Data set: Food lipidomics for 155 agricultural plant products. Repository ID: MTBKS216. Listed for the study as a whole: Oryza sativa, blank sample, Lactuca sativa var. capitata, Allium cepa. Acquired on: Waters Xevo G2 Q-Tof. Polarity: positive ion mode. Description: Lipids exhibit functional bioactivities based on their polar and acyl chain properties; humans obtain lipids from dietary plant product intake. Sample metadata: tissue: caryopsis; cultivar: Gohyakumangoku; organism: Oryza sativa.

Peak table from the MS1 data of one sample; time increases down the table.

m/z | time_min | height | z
213.146 | 1.68 | 6.2e2 | -
1039.670 | 1.69 | 1.2e3 | -
139.075 | 1.69 | 8.5e2 | -
265.139 | 1.69 | 6.5e2 | -
113.061 | 1.69 | 6.0e2 | -
468.308 | 1.69 | 5.9e2 | -
578.396 | 1.70 | 1.3e3 | -
523.341 | 1.71 | 1.4e3 | -
155.108 | 1.71 | 1.0e3 | -
280.158 | 1.71 | 9.8e2 | -
199.096 | 1.71 | 7.2e2 | -
271.157 | 1.71 | 6.8e2 | -
504.319 | 1.71 | 5.9e2 | -
302.306 | 1.72 | 1.8e3 | -
123.078 | 1.72 | 1.2e3 | -
218.136 | 1.72 | 8.1e2 | -
213.151 | 1.73 | 1.0e3 | -
199.170 | 1.73 | 9.0e2 | -
241.148 | 1.73 | 8.7e2 | -
146.984 | 1.73 | 6.6e2 | -
209.122 | 1.73 | 6.1e2 | -
538.353 | 1.74 | 1.3e3 | -
181.123 | 1.74 | 7.6e2 | -
201.114 | 1.74 | 7.0e2 | -
211.095 | 1.75 | 1.0e3 | -
179.105 | 1.75 | 8.5e2 | -
304.175 | 1.77 | 6.3e2 | -
257.137 | 1.77 | 6.0e2 | -
195.138 | 1.79 | 1.0e3 | -
269.136 | 1.79 | 8.3e2 | -
127.075 | 1.79 | 7.6e2 | -
293.176 | 1.79 | 6.1e2 | -
239.157 | 1.79 | 6.0e2 | -
289.234 | 1.80 | 1.2e3 | -
171.101 | 1.80 | 1.2e3 | -
169.122 | 1.80 | 1.1e3 | -
241.143 | 1.80 | 9.3e2 | -
146.981 | 1.81 | 9.6e2 | -
229.105 | 1.81 | 8.8e2 | -
181.120 | 1.81 | 8.2e2 | -
302.192 | 1.81 | 6.5e2 | -
171.104 | 1.82 | 1.5e3 | -
314.266 | 1.82 | 1.4e3 | -
227.203 | 1.82 | 1.2e3 | -
201.113 | 1.82 | 1.2e3 | -
197.153 | 1.82 | 6.8e2 | -
141.094 | 1.82 | 6.8e2 | -
209.116 | 1.83 | 1.1e3 | -
267.153 | 1.83 | 1.0e3 | -
271.155 | 1.84 | 1.0e3 | -
195.098 | 1.84 | 7.9e2 | -
288.180 | 1.85 | 1.1e3 | -
245.139 | 1.85 | 9.6e2 | -
217.106 | 1.85 | 8.1e2 | -
526.422 | 1.85 | 7.9e2 | -
185.083 | 1.85 | 6.0e2 | -
487.296 | 1.86 | 1.5e3 | -
225.151 | 1.86 | 8.4e2 | -
545.347 | 1.86 | 8.3e2 | -
255.201 | 1.86 | 6.5e2 | -
246.171 | 1.88 | 7.8e2 | -
195.141 | 1.88 | 6.8e2 | -
151.095 | 1.88 | 6.6e2 | -
311.298 | 1.89 | 1.2e3 | -
179.108 | 1.89 | 1.2e3 | -
672.411 | 1.89 | 1.2e3 | -
478.335 | 1.89 | 1.1e3 | -
244.154 | 1.89 | 7.8e2 | -
243.122 | 1.89 | 7.6e2 | -
167.104 | 1.93 | 1.1e3 | -
497.257 | 1.93 | 7.4e2 | -
139.053 | 1.93 | 7.0e2 | -
556.298 | 1.94 | 1.1e3 | -
251.187 | 1.94 | 9.9e2 | -
262.162 | 1.94 | 8.8e2 | -
215.128 | 1.94 | 7.7e2 | -
135.103 | 1.94 | 6.5e2 | -
555.294 | 1.96 | 1.7e3 | -
260.146 | 1.96 | 9.8e2 | -
153.092 | 1.96 | 8.3e2 | -
213.148 | 1.96 | 7.2e2 | -
225.194 | 1.96 | 6.5e2 | -
229.109 | 1.96 | 6.5e2 | -
139.047 | 1.98 | 7.5e2 | -
137.096 | 1.98 | 6.7e2 | -
283.159 | 1.98 | 6.3e2 | -
267.158 | 2.00 | 1.1e3 | -
253.142 | 2.00 | 8.4e2 | -
699.435 | 2.01 | 1.1e3 | -
143.071 | 2.01 | 6.8e2 | -
560.314 | 2.02 | 1.3e3 | -
269.247 | 2.02 | 1.2e3 | -
255.159 | 2.02 | 1.1e3 | -
341.210 | 2.02 | 7.2e2 | -
257.139 | 2.02 | 5.8e2 | -
111.080 | 2.03 | 9.6e2 | -
320.280 | 2.03 | 7.1e2 | -
269.138 | 2.03 | 6.8e2 | -
129.091 | 2.03 | 6.3e2 | -
285.242 | 2.04 | 1.1e3 | -
353.267 | 2.04 | 9.6e2 | -
243.122 | 2.04 | 8.6e2 | -
244.151 | 2.04 | 8.1e2 | -
255.121 | 2.04 | 7.1e2 | -
245.142 | 2.04 | 6.9e2 | -
228.132 | 2.04 | 6.0e2 | -
123.082 | 2.05 | 1.4e3 | -
239.129 | 2.05 | 1.2e3 | -
285.248 | 2.05 | 1.1e3 | -
289.273 | 2.05 | 7.8e2 | -
187.130 | 2.05 | 6.0e2 | -
391.283 | 2.06 | 1.1e3 | -
304.177 | 2.06 | 6.6e2 | -
234.134 | 2.06 | 6.2e2 | -
237.153 | 2.06 | 6.2e2 | -
311.295 | 2.07 | 1.6e3 | -
227.203 | 2.07 | 1.4e3 | -
525.378 | 2.07 | 1.3e3 | -
195.137 | 2.07 | 1.1e3 | -
246.172 | 2.07 | 8.9e2 | -
263.242 | 2.07 | 7.3e2 | -
598.375 | 2.07 | 6.7e2 | -
211.097 | 2.07 | 1.0e3 | -
193.123 | 2.07 | 9.8e2 | -
299.259 | 2.09 | 1.7e3 | -
401.290 | 2.09 | 1.5e3 | -
119.089 | 2.09 | 1.1e3 | -
139.048 | 2.09 | 1.0e3 | -
141.096 | 2.09 | 6.5e2 | -
242.212 | 2.09 | 5.9e2 | -
275.256 | 2.11 | 1.1e3 | -
157.086 | 2.11 | 1.1e3 | -
674.448 | 2.11 | 8.7e2 | -
213.109 | 2.13 | 1.1e3 | -
251.188 | 2.13 | 9.1e2 | -
346.271 | 2.13 | 8.4e2 | -
193.140 | 2.13 | 8.4e2 | -
288.182 | 2.13 | 8.1e2 | -
229.144 | 2.16 | 1.6e3 | -
331.283 | 2.16 | 1.2e3 | -
354.336 | 2.16 | 1.2e3 | -
255.195 | 2.16 | 9.1e2 | -
209.125 | 2.16 | 8.1e2 | -
199.171 | 2.16 | 7.7e2 | -
199.135 | 2.16 | 7.6e2 | -
227.203 | 2.16 | 7.1e2 | -
255.232 | 2.17 | 1.6e3 | -
271.155 | 2.17 | 7.3e2 | -
195.123 | 2.17 | 6.4e2 | -
408.287 | 2.17 | 6.4e2 | -
167.110 | 2.18 | 6.2e2 | -
383.314 | 2.19 | 9.8e2 | -
227.199 | 2.19 | 7.7e2 | -
708.315 | 2.19 | 5.9e2 | -
195.140 | 2.20 | 8.9e2 | -
129.104 | 2.20 | 7.3e2 | -
288.177 | 2.20 | 6.8e2 | -
570.461 | 2.20 | 6.2e2 | -
225.190 | 2.22 | 6.4e2 | -
512.344 | 2.22 | 6.1e2 | -
351.249 | 2.23 | 9.0e2 | -
121.124 | 2.23 | 7.5e2 | -
269.139 | 2.24 | 8.5e2 | -
253.139 | 2.24 | 6.7e2 | -
245.136 | 2.24 | 6.2e2 | -
190.957 | 2.25 | 1.4e3 | -
223.138 | 2.25 | 7.8e2 | -
267.121 | 2.25 | 6.7e2 | -
274.203 | 2.25 | 5.9e2 | -
205.088 | 2.26 | 1.4e3 | -
541.327 | 2.26 | 1.4e3 | -
357.299 | 2.26 | 1.1e3 | -
225.148 | 2.26 | 7.9e2 | -
187.100 | 2.26 | 6.5e2 | -
197.153 | 2.26 | 6.5e2 | -
280.261 | 2.27 | 1.4e3 | -
541.341 | 2.27 | 1.6e3 | -
155.107 | 2.27 | 1.4e3 | -
269.250 | 2.27 | 1.2e3 | -
241.143 | 2.27 | 8.3e2 | -
179.070 | 2.27 | 8.0e2 | -
262.165 | 2.27 | 8.0e2 | -
260.154 | 2.28 | 1.2e3 | -
115.077 | 2.29 | 9.7e2 | -
267.162 | 2.29 | 6.9e2 | -
309.164 | 2.29 | 6.8e2 | -
295.187 | 2.29 | 6.3e2 | -
256.260 | 2.29 | 9.6e2 | -
258.133 | 2.29 | 6.4e2 | -
239.156 | 2.29 | 6.2e2 | -
113.060 | 2.30 | 6.8e2 | -
522.344 | 2.30 | 6.5e2 | -
318.195 | 2.30 | 6.4e2 | -
187.093 | 2.30 | 8.8e2 | -
288.180 | 2.30 | 8.6e2 | -
139.051 | 2.30 | 7.0e2 | -
228.130 | 2.30 | 7.0e2 | -
243.125 | 2.30 | 6.0e2 | -
157.086 | 2.31 | 1.1e3 | -
209.116 | 2.31 | 9.6e2 | -
185.119 | 2.31 | 8.5e2 | -
237.152 | 2.31 | 7.5e2 | -
204.123 | 2.31 | 7.1e2 | -
185.082 | 2.31 | 6.6e2 | -
156.112 | 2.31 | 6.6e2 | -
265.143 | 2.31 | 6.1e2 | -
213.149 | 2.31 | 8.3e2 | -
496.347 | 2.31 | 7.8e2 | -
195.133 | 2.31 | 1.1e3 | -
650.437 | 2.31 | 7.9e2 | -
153.094 | 2.31 | 6.9e2 | -
227.200 | 2.31 | 6.7e2 | -
280.165 | 2.31 | 6.7e2 | -
274.161 | 2.32 | 9.6e2 | -
139.076 | 2.32 | 9.5e2 | -
221.115 | 2.32 | 8.2e2 | -
293.173 | 2.32 | 7.5e2 | -
271.152 | 2.33 | 1.0e3 | -
185.115 | 2.33 | 7.9e2 | -
167.069 | 2.33 | 7.8e2 | -
255.192 | 2.33 | 7.2e2 | -
520.354 | 2.33 | 6.7e2 | -
239.132 | 2.35 | 1.0e3 | -
269.175 | 2.35 | 9.1e2 | -
199.172 | 2.35 | 8.2e2 | -
146.983 | 2.35 | 8.2e2 | -
281.251 | 2.35 | 8.2e2 | -
225.152 | 2.35 | 6.3e2 | -
246.172 | 2.37 | 8.8e2 | -
153.092 | 2.37 | 8.7e2 | -
218.142 | 2.37 | 6.7e2 | -
181.125 | 2.37 | 6.3e2 | -
318.187 | 2.37 | 6.1e2 | -
251.185 | 2.38 | 1.3e3 | -
269.246 | 2.38 | 1.1e3 | -
243.121 | 2.38 | 8.5e2 | -
255.124 | 2.38 | 6.7e2 | -
171.065 | 2.38 | 6.2e2 | -
253.144 | 2.38 | 1.2e3 | -
269.251 | 2.38 | 1.1e3 | -
580.392 | 2.38 | 8.2e2 | -
260.155 | 2.39 | 1.0e3 | -
676.453 | 2.39 | 8.4e2 | -
215.126 | 2.39 | 7.7e2 | -
316.174 | 2.39 | 7.4e2 | -
211.097 | 2.39 | 6.6e2 | -
271.194 | 2.39 | 6.0e2 | -
171.149 | 2.40 | 1.6e3 | -
244.161 | 2.40 | 8.6e2 | -
255.163 | 2.40 | 7.8e2 | -
155.107 | 2.41 | 1.2e3 | -
205.083 | 2.41 | 1.1e3 | -
269.179 | 2.41 | 7.4e2 | -
245.140 | 2.42 | 1.6e3 | -
526.384 | 2.42 | 1.3e3 | -
213.113 | 2.42 | 1.1e3 | -
187.133 | 2.42 | 8.7e2 | -
225.150 | 2.42 | 7.8e2 | -
213.153 | 2.42 | 6.7e2 | -
234.126 | 2.42 | 6.3e2 | -
267.145 | 2.42 | 6.0e2 | -
141.091 | 2.43 | 9.8e2 | -
274.152 | 2.44 | 1.2e3 | -
223.134 | 2.44 | 1.2e3 | -
467.332 | 2.44 | 7.5e2 | -
255.127 | 2.44 | 7.2e2 | -
211.094 | 2.44 | 7.1e2 | -
139.047 | 2.45 | 1.4e3 | -
167.106 | 2.45 | 1.2e3 | -
301.211 | 2.45 | 1.1e3 | -
227.169 | 2.45 | 8.4e2 | -
179.102 | 2.45 | 6.3e2 | -
243.119 | 2.45 | 6.0e2 | -
304.173 | 2.45 | 6.0e2 | -
139.079 | 2.45 | 5.9e2 | -
129.101 | 2.46 | 1.2e3 | -
195.137 | 2.46 | 1.1e3 | -
241.143 | 2.46 | 9.1e2 | -
151.096 | 2.46 | 8.1e2 | -
269.139 | 2.46 | 8.1e2 | -
141.129 | 2.46 | 7.4e2 | -
234.133 | 2.46 | 7.1e2 | -
197.155 | 2.46 | 6.0e2 | -
391.283 | 2.46 | 1.1e3 | -
243.125 | 2.46 | 7.3e2 | -
311.295 | 2.47 | 1.0e3 | -
185.079 | 2.47 | 7.7e2 | -
123.087 | 2.47 | 7.5e2 | -
127.076 | 2.47 | 7.1e2 | -
482.325 | 2.47 | 7.1e2 | -
109.102 | 2.47 | 6.9e2 | -
217.113 | 2.47 | 6.2e2 | -
213.158 | 2.47 | 5.9e2 | -
157.087 | 2.47 | 1.4e3 | -
225.112 | 2.47 | 1.2e3 | -
213.144 | 2.47 | 1.1e3 | -
253.175 | 2.47 | 1.1e3 | -
197.119 | 2.47 | 8.3e2 | -
550.397 | 2.48 | 1.4e3 | -
566.374 | 2.48 | 1.3e3 | 1
215.134 | 2.48 | 8.4e2 | -
274.166 | 2.48 | 7.9e2 | -
251.128 | 2.48 | 7.9e2 | -
193.122 | 2.48 | 7.7e2 | -
262.162 | 2.48 | 6.6e2 | -
183.137 | 2.48 | 6.3e2 | -
353.339 | 2.48 | 1.7e3 | -
318.193 | 2.48 | 9.0e2 | -
201.113 | 2.48 | 1.6e3 | -
550.385 | 2.48 | 1.6e3 | 1
167.110 | 2.48 | 1.2e3 | -
283.265 | 2.48 | 9.9e2 | -
199.130 | 2.48 | 8.3e2 | -
271.156 | 2.48 | 6.3e2 | -
127.112 | 2.48 | 6.2e2 | -
244.155 | 2.49 | 9.2e2 | -
269.137 | 2.49 | 9.1e2 | -
137.097 | 2.49 | 7.2e2 | -
195.141 | 2.49 | 5.9e2 | -
209.116 | 2.49 | 1.3e3 | -
139.074 | 2.49 | 1.2e3 | -
355.344 | 2.49 | 1.2e3 | -
239.132 | 2.49 | 9.8e2 | -
267.120 | 2.49 | 8.4e2 | -
193.147 | 2.49 | 6.7e2 | -
141.094 | 2.50 | 9.5e2 | -
267.153 | 2.50 | 1.0e3 | -
167.107 | 2.50 | 9.8e2 | -
524.372 | 2.50 | 9.4e2 | -
271.153 | 2.50 | 6.3e2 | -
139.114 | 2.51 | 7.4e2 | -
151.097 | 2.51 | 7.2e2 | -
227.203 | 2.51 | 6.7e2 | -
205.087 | 2.51 | 1.2e3 | -
285.172 | 2.51 | 6.1e2 | -
262.165 | 2.52 | 1.1e3 | -
213.110 | 2.52 | 9.2e2 | -
209.120 | 2.52 | 8.1e2 | -
197.158 | 2.52 | 6.4e2 | -
213.149 | 2.52 | 9.6e2 | -
376.320 | 2.52 | 9.2e2 | -
181.123 | 2.52 | 7.2e2 | -
139.077 | 2.52 | 6.5e2 | -
257.139 | 2.52 | 6.3e2 | -
245.140 | 2.53 | 9.6e2 | -
163.135 | 2.53 | 6.5e2 | -
255.164 | 2.53 | 9.0e2 | -
225.146 | 2.53 | 7.3e2 | -
285.166 | 2.53 | 6.3e2 | -
199.133 | 2.53 | 6.1e2 | -
121.123 | 2.54 | 7.5e2 | -
297.279 | 2.54 | 7.5e2 | -
228.130 | 2.54 | 6.3e2 | -
376.310 | 2.54 | 6.1e2 | -
337.289 | 2.56 | 1.5e3 | -
684.557 | 2.56 | 7.7e2 | -
169.124 | 2.56 | 7.1e2 | -
185.117 | 2.58 | 9.8e2 | -
239.127 | 2.58 | 8.9e2 | -
229.143 | 2.59 | 1.2e3 | -
229.196 | 2.59 | 1.2e3 | -
113.061 | 2.59 | 9.3e2 | -
352.319 | 2.60 | 1.4e3 | -
538.393 | 2.60 | 9.4e2 | -
265.142 | 2.60 | 7.5e2 | -
543.352 | 2.60 | 6.7e2 | -
270.279 | 2.60 | 5.9e2 | -
597.522 | 2.60 | 1.5e3 | -
225.113 | 2.60 | 1.2e3 | -
255.160 | 2.60 | 1.1e3 | -
146.979 | 2.60 | 9.6e2 | -
594.409 | 2.61 | 1.3e3 | -
195.103 | 2.61 | 1.1e3 | -
141.093 | 2.61 | 9.6e2 | -
125.099 | 2.61 | 7.7e2 | -
267.123 | 2.61 | 6.4e2 | -
209.117 | 2.61 | 1.3e3 | -
153.094 | 2.61 | 6.5e2 | -
251.167 | 2.61 | 6.4e2 | -
311.289 | 2.61 | 1.2e3 | -
171.147 | 2.61 | 1.1e3 | -
274.164 | 2.61 | 8.6e2 | -
149.936 | 2.61 | 6.9e2 | -
151.097 | 2.61 | 6.6e2 | -
336.318 | 2.61 | 6.2e2 | -
195.123 | 2.61 | 6.0e2 | -
201.113 | 2.62 | 1.3e3 | -
129.103 | 2.62 | 1.1e3 | -
255.195 | 2.62 | 7.8e2 | -
171.101 | 2.62 | 7.8e2 | -
283.152 | 2.62 | 7.5e2 | -
165.094 | 2.62 | 6.7e2 | -
188.958 | 2.63 | 1.5e3 | -
271.276 | 2.63 | 1.4e3 | -
229.149 | 2.63 | 1.3e3 | -
119.090 | 2.63 | 8.7e2 | -
262.168 | 2.63 | 7.1e2 | -
187.092 | 2.63 | 6.9e2 | -
185.120 | 2.63 | 6.6e2 | -
271.273 | 2.63 | 1.7e3 | -
